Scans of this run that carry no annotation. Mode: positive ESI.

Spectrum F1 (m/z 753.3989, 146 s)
86.0599:12 88.0748:9 105.1021:12 113.0702:5 114.0545:4 131.0806:11 219.0598:3 244.0934:4 263.1714:8 273.1817:4 332.1928:4 350.2039:9 359.1189:4 404.2036:4 481.2261:7 753.3972:100

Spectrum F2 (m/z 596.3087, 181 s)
70.0645:12 72.0806:3 86.0599:2 89.1070:2 131.0818:3 169.1342:4 215.1395:100 216.1426:12 247.1774:5 334.2112:6 388.1764:6 455.2138:46 456.2171:8 465.2319:6

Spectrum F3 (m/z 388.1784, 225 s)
70.0643:10 72.0804:9 83.0845:4 86.0596:9 86.0962:11 110.0712:6 114.0549:5 127.0868:4 129.1022:6 215.1403:7 216.1431:10 351.1796:6 353.1617:5 379.1754:7 379.6745:4 386.2484:9 388.1786:100

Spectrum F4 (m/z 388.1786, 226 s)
70.0648:12 72.0795:5 83.0859:5 84.0797:3 86.0597:8 86.0961:7 110.0714:5 116.0701:4 129.1032:5 215.1396:6 216.1429:5 285.1227:5 379.1727:9 379.6717:5 388.1793:100

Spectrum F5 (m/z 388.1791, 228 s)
70.0644:14 72.0798:5 83.0842:4 84.0817:5 86.0598:7 86.0960:6 97.1003:4 110.0707:5 116.0706:4 129.1021:7 216.1419:5 379.1753:10 388.1790:100

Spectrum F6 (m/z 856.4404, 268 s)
70.0644:3 86.0955:2 127.0864:2 155.0817:13 169.0977:2 185.1650:2 186.1240:16 213.1612:4 214.1190:8 215.1403:2 243.1350:3 247.1298:6 256.1294:7 284.1247:100 285.1274:12 300.1565:6 301.1520:3 311.1722:2 351.2019:2 369.2133:28 370.2159:5 383.1924:3 393.1778:2 397.2085:55 398.2120:10 399.2218:4 468.2820:7 469.2852:2 478.2662:2 496.2771:13 497.2364:2 497.2780:3 610.3185:2 643.3297:17 644.3325:5 856.4401:94

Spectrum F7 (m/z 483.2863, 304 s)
70.0644:37 71.0674:2 74.0593:3 84.0441:4 86.0959:11 98.0597:4 101.0706:3 126.0549:3 126.0911:2 167.1184:2 169.1339:2 183.1492:13 184.1518:1 195.1126:3 211.1443:15 212.1041:2 212.1463:2 215.1390:100 216.1423:12 230.1143:3 294.1815:3 308.1971:6 312.1924:3 316.1865:9 317.1905:2 376.2204:2 391.2344:3 409.2448:3 415.7420:2 421.2810:3 424.7465:2 426.2711:2 474.2818:10 474.7815:7 475.2814:2 483.2868:8

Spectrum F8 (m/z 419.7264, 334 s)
70.0643:44 71.0682:3 86.0960:3 116.0704:2 120.0806:5 127.0868:5 133.0606:4 138.1273:2 155.0816:26 156.0848:2 183.1495:12 184.1545:2 195.1130:1 211.1452:1 213.0877:9 217.1340:16 218.1366:2 224.1393:1 230.1138:100 231.1167:11 232.1182:1 240.1702:4 245.1299:9 246.1299:1 252.1355:5 257.1296:1 285.1977:1 337.2245:7 338.2270:1 365.2175:11 366.2221:3 399.2036:4

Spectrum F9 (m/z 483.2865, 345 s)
70.0644:39 71.0676:2 74.0588:5 84.0443:3 86.0960:14 98.0599:4 101.0708:3 110.0708:2 116.0705:3 126.0540:4 126.0913:2 167.1182:2 169.1337:3 183.1495:14 195.1132:4 199.1076:2 211.1444:17 212.1484:3 215.1393:100 216.1424:12 229.1562:3 230.1134:4 294.1830:4 308.1980:6 312.1916:3 316.1867:10 326.2088:2 376.2232:2 391.2334:4 409.2444:3 415.7430:3 421.2825:2 424.7469:2 474.2808:10 474.7810:8 483.2886:9

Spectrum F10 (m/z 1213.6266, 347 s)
183.1496:2 211.1451:2 245.1288:1 296.1627:2 313.1879:1 323.1702:1 331.1609:4 377.2185:1 395.2303:4 396.2342:1 410.2039:1 428.2141:100 429.2175:22 430.2209:3 480.3175:1 490.3028:2 508.3140:4 509.3185:1 526.2698:3 575.2824:6 576.2849:2 639.3522:4 640.3587:2 673.3375:2 706.3223:1 758.4272:2 768.4114:1 786.4202:15 787.4253:6 788.4252:2 883.4730:2 1100.5403:1 1213.6266:99

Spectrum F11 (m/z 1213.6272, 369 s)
183.1491:1 211.1447:2 296.1615:2 323.1717:1 331.1611:3 365.2201:3 395.2281:5 396.2329:1 428.2135:100 429.2166:19 430.2186:3 490.3047:2 508.3141:4 526.2688:2 527.2746:1 575.2829:7 576.2852:3 594.3234:6 595.3263:2 639.3533:5 640.3577:2 673.3366:3 706.3223:1 758.4258:2 768.4101:1 786.4208:14 787.4232:6 788.4211:1 838.4425:1 883.4748:2 1213.6250:90

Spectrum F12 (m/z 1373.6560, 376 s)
212.1038:1 229.1559:1 440.2512:12 441.2532:3 553.3351:2 554.3381:1 668.3651:1 755.3943:1 821.3333:1 906.4203:1 916.4066:1 917.4077:1 934.4150:11 935.4193:5 936.4220:1 1025.5704:1 1026.5695:1 1086.5493:1 1145.5072:2 1146.5166:1 1356.6403:1 1373.6592:100

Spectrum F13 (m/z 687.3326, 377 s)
70.0645:20 86.0962:3 167.0820:6 171.0768:2 183.1496:3 184.1090:3 185.0921:4 189.0876:5 195.0766:3 212.1038:18 213.1233:3 217.0826:21 218.0856:2 229.1551:100 230.1585:13 288.1201:12 309.1464:6 314.1507:3 326.1735:2 332.1606:2 343.1982:5 350.1349:2 385.1751:2 419.1937:2 440.2509:33 441.2542:8 472.2067:2 516.2107:2 534.2207:10 535.2250:3 553.3362:2 619.2728:6 678.3293:3 678.8234:5 679.3214:3 687.3326:52

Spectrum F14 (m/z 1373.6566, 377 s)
229.1553:1 440.2510:12 441.2567:3 553.3348:2 755.3950:1 821.3316:1 916.4018:1 917.4094:1 934.4146:10 935.4219:5 936.4186:1 1025.5679:1 1026.5659:1 1086.5408:1 1145.5101:1 1146.5165:1 1356.6310:1 1373.6573:100

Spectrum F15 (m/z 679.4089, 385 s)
70.0644:7 72.0806:3 116.0704:5 183.1491:2 197.1287:1 211.1452:2 213.1237:100 214.1270:11 215.1338:2 229.1559:2 308.1972:1 312.1931:3 326.2076:2 573.3488:1 621.8781:1 638.3494:1 679.4067:7

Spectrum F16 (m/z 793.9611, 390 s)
70.0646:9 86.0958:3 101.0707:5 169.1335:3 183.1502:6 211.1455:8 213.1230:19 215.1389:100 216.1423:10 229.1550:9 230.1136:10 244.1293:15 245.1311:7 316.1873:13 391.2323:4 622.3594:5 735.4413:15 736.4406:5 785.4490:5 791.4167:10 791.9191:8 792.4229:10 793.9579:44

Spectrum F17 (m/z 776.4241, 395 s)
70.0642:13 86.0963:6 101.0713:4 215.1392:7 229.1557:14 230.1127:17 244.1292:22 245.1130:100 246.1167:13 296.1975:9 331.1622:9 342.1825:6 583.3259:13 626.3505:6 725.4193:33 726.4175:13 776.4208:54

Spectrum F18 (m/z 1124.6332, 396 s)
199.1445:3 229.1186:1 296.1972:2 341.1820:1 342.1818:9 343.1847:2 344.1818:11 345.1848:2 359.2097:2 427.2702:2 454.2291:4 455.2175:2 455.2652:12 456.2695:3 472.2407:6 472.2904:4 473.2441:1 473.2947:1 486.2727:2 554.3336:2 555.3306:3 583.3243:31 584.3267:11 585.3289:3 653.4009:5 654.4052:2 682.3912:4 683.3954:1 781.4600:16 782.4631:7 783.4678:2 909.4751:1 926.4969:39 927.4989:19 928.5047:6 1124.6328:100

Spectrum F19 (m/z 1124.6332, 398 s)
70.0645:1 199.1451:3 229.1194:2 296.1972:2 314.1868:1 342.1815:10 343.1853:2 344.1820:12 345.1856:2 359.2084:2 427.2709:2 454.2293:4 455.2204:2 455.2649:12 456.2685:3 472.2404:7 472.2914:4 473.2426:2 486.2722:3 554.3337:2 555.3314:4 583.3240:37 584.3273:13 585.3303:3 653.4028:5 654.4055:2 682.3922:4 683.3953:2 753.4647:1 781.4600:18 782.4634:8 783.4670:2 926.4966:41 927.4997:21 928.5007:6 1124.6328:100

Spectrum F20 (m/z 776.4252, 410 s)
70.0646:11 86.0966:4 101.0712:2 148.0609:3 169.1337:3 197.1290:6 209.0927:3 215.1390:3 229.1562:3 230.1143:17 244.1300:4 245.1137:100 246.1174:9 296.1981:11 298.1771:2 326.2076:2 331.1620:10 342.1821:5 355.1615:4 356.1485:2 373.1731:2 395.2652:4 397.2469:3 455.2670:6 472.2894:3 486.2708:2 496.3145:3 527.2825:2 583.3239:11 584.3279:3 626.3509:5 707.4077:3 725.4190:27 726.4214:10 727.4221:3 776.4239:34

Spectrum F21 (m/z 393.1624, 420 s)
70.0648:19 86.0952:5 107.0499:6 116.0706:8 120.0799:13 229.1542:5 266.1184:11 269.0603:8 275.1234:7 393.1627:100

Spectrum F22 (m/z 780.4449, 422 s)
70.0643:13 86.0959:4 116.0707:4 136.0774:4 147.0769:11 169.1336:5 183.1487:4 197.1297:4 215.1396:6 227.1045:4 229.1557:9 230.1134:10 244.1300:100 245.1162:24 326.2081:6 440.2543:8 777.9193:8 778.9136:6 780.4429:40

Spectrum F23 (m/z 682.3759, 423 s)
70.0644:21 86.0961:4 115.0868:4 116.0701:4 130.0486:2 147.0758:16 169.1331:4 183.1491:4 197.1286:3 211.1452:4 215.1403:5 217.1342:7 226.1554:10 227.1035:7 229.1555:13 230.1132:12 244.1294:100 245.1308:14 340.1335:3 440.2510:4 561.3400:4 682.3727:30

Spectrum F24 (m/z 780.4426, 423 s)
70.0643:12 72.0803:4 116.0702:5 120.0804:5 147.0765:13 197.1290:7 204.0860:5 211.1453:4 215.1403:5 227.1034:5 229.1545:12 230.1136:11 233.1275:4 244.1295:100 245.1152:26 326.2073:7 440.2519:7 583.3256:7 780.4405:41

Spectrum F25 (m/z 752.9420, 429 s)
70.0648:5 72.0801:3 86.0965:1 116.0711:1 126.0556:2 169.1351:1 183.1492:2 195.1124:2 197.1297:2 211.1449:3 215.1394:2 229.1544:2 230.1150:1 263.1393:27 264.1432:4 296.1988:1 308.1971:2 321.1792:1 326.2091:3 359.2082:1 360.1923:100 361.1951:22 362.1978:3 459.2606:4 460.2622:2 638.3508:1 751.4377:3 752.9421:16

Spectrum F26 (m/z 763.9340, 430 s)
70.0642:19 86.0963:6 98.0601:2 116.0697:3 126.0542:5 169.1330:2 183.1488:17 184.1529:2 186.1237:4 195.1140:3 205.1189:2 211.1445:16 212.1461:3 215.1392:5 229.1548:11 230.1128:5 244.1302:4 245.1134:3 263.1395:16 264.1443:3 308.1953:3 326.2089:3 341.1820:3 360.1923:51 361.1948:11 382.1739:4 527.2847:3 707.3900:13 707.8909:10 708.3990:4 761.4021:7 763.9327:100

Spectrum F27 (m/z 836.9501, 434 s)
70.0643:2 74.0586:2 119.0811:7 169.1323:6 195.0766:3 197.1277:7 199.1076:4 202.1181:2 212.1020:2 213.0870:2 227.1033:9 229.1189:3 229.1542:4 230.1134:37 231.1164:4 244.1296:2 245.1132:2 247.1272:2 285.1553:2 287.1346:2 296.1974:9 297.2010:2 298.1756:4 301.2491:2 314.1362:2 331.1607:19 332.1642:3 344.1820:27 345.1850:5 353.1433:2 395.2651:5 397.2458:3 825.9550:3 826.4565:3 836.9465:100

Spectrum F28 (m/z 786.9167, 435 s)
70.0641:19 72.0796:6 169.1339:18 183.1484:8 197.1283:15 202.1185:12 211.1450:7 212.1036:10 213.0884:8 227.1012:8 229.1544:24 230.1132:82 231.1159:10 244.1288:7 245.1122:11 296.1960:13 337.2222:10 344.1841:19 360.1917:14 409.2066:7 430.1896:5 431.2280:24 785.4091:13 786.9199:100

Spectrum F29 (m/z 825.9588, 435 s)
70.0646:7 169.1328:4 197.1292:8 199.1080:11 227.1024:31 229.1181:8 230.1131:21 244.1286:5 247.1283:6 296.1967:17 298.1755:6 331.1613:17 342.1810:6 344.1811:100 345.1842:16 367.2696:3 395.2638:10 397.2440:6 430.2309:4 454.2287:4 455.2647:6 472.2396:4 472.2920:4 496.3140:5 527.2819:4 583.3229:22 584.3283:7 608.3387:4 626.3478:11 627.3516:4 707.4061:7 725.4172:51 726.4215:24 727.4243:4 823.4269:4 825.9557:78

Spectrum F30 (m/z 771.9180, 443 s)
70.0644:28 86.0967:9 126.0544:5 183.1497:16 197.1292:7 211.1455:22 213.0875:8 215.1403:5 229.1554:13 230.1138:100 231.1170:11 245.1141:11 337.2231:6 344.1848:7 360.1917:5 594.3220:6 715.8754:10 771.9151:89

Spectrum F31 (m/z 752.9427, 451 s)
70.0647:5 72.0802:3 126.0554:1 169.1337:1 183.1501:2 195.1124:2 197.1286:2 211.1451:2 229.1554:1 245.1148:1 263.1396:28 264.1432:5 296.1977:2 308.1969:2 360.1924:100 361.1960:24 362.1992:3 409.2469:1 459.2608:4 460.2662:1 537.3038:1 638.3522:2 751.4338:2 752.9417:14

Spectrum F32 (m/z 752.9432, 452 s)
70.0642:6 72.0799:3 126.0554:2 183.1493:2 195.1126:3 197.1283:2 211.1456:3 229.1551:2 245.1138:2 263.1392:30 264.1433:4 296.1963:1 308.1965:2 360.1919:100 361.1952:22 362.1985:3 409.2456:1 459.2611:4 638.3508:2 751.4327:2 752.9413:13

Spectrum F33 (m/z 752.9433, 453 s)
70.0641:6 72.0802:3 86.0966:1 126.0547:2 169.1336:2 183.1500:2 195.1128:2 197.1289:2 211.1443:3 229.1566:2 245.1144:2 263.1393:30 264.1420:5 296.1962:1 308.1965:2 360.1919:100 361.1953:21 362.1984:3 409.2437:1 459.2604:3 460.2629:1 638.3526:1 751.4347:2 752.9416:15

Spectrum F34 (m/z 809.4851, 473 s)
70.0642:8 72.0793:2 120.0809:4 126.0556:3 183.1513:4 195.1131:3 211.1440:4 217.1324:3 229.1572:3 245.1289:6 279.1696:4 342.1802:9 344.1836:7 360.1924:4 376.2237:12 473.2762:100 474.2784:28 475.2789:6 572.3425:4 809.4815:43

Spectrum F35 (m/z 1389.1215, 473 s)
344.1832:7 1036.5941:4 1047.0809:79 1047.5850:100 1048.0844:59 1048.5878:27 1049.0879:9 1049.5872:3

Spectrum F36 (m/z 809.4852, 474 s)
70.0643:6 72.0798:5 86.0959:3 120.0806:6 126.0545:3 183.1498:3 195.1130:3 197.1284:5 211.1446:4 217.1337:4 229.1546:3 245.1281:8 279.1707:5 308.1948:3 314.1852:3 342.1808:9 344.1843:6 353.2303:2 360.1906:6 376.2227:12 377.2268:4 473.2756:100 474.2793:31 475.2824:5 572.3442:5 573.3470:2 809.4829:36

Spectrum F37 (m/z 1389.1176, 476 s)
344.1804:9 1036.5896:4 1047.0844:82 1047.5868:100 1048.0862:58 1048.5879:24 1049.0930:9

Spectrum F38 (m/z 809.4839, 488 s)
70.0643:7 72.0802:4 120.0806:7 126.0545:3 167.1162:2 169.1326:2 183.1497:3 195.1134:3 197.1287:4 211.1441:5 217.1343:4 229.1542:3 245.1280:6 279.1694:3 308.2000:3 314.1880:3 342.1820:7 360.1917:5 376.2236:12 377.2268:2 473.2760:100 474.2798:31 475.2821:6 572.3443:4 573.3463:2 638.3440:3 743.9355:2 809.4807:42

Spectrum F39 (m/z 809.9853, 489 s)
70.0639:10 72.0798:5 86.0962:2 120.0811:6 126.0545:3 169.1331:2 183.1503:3 195.1140:5 197.1300:4 211.1441:3 217.1332:5 229.1552:4 230.1125:2 245.1277:6 279.1698:4 308.1957:2 314.1867:2 342.1819:7 360.1909:6 376.2226:9 377.2253:4 473.2751:100 474.2790:28 475.2825:4 572.3393:4 573.3475:3 751.4372:3 809.9833:35

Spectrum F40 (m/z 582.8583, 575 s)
376.2588:5 395.2335:100 395.7348:48 396.2361:13 396.7354:3 404.2383:50 404.7414:26 405.2431:6 582.8587:70

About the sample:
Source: Burkholderia
Instrument: impact
Time: 48 h
Extract: solid-phase extraction
Strain: Burkholderia dolosa AU0645
Medium: LB
Study: Burkholderia trimethoprim LB
Keywords: Burkholderia, Trimethoprim
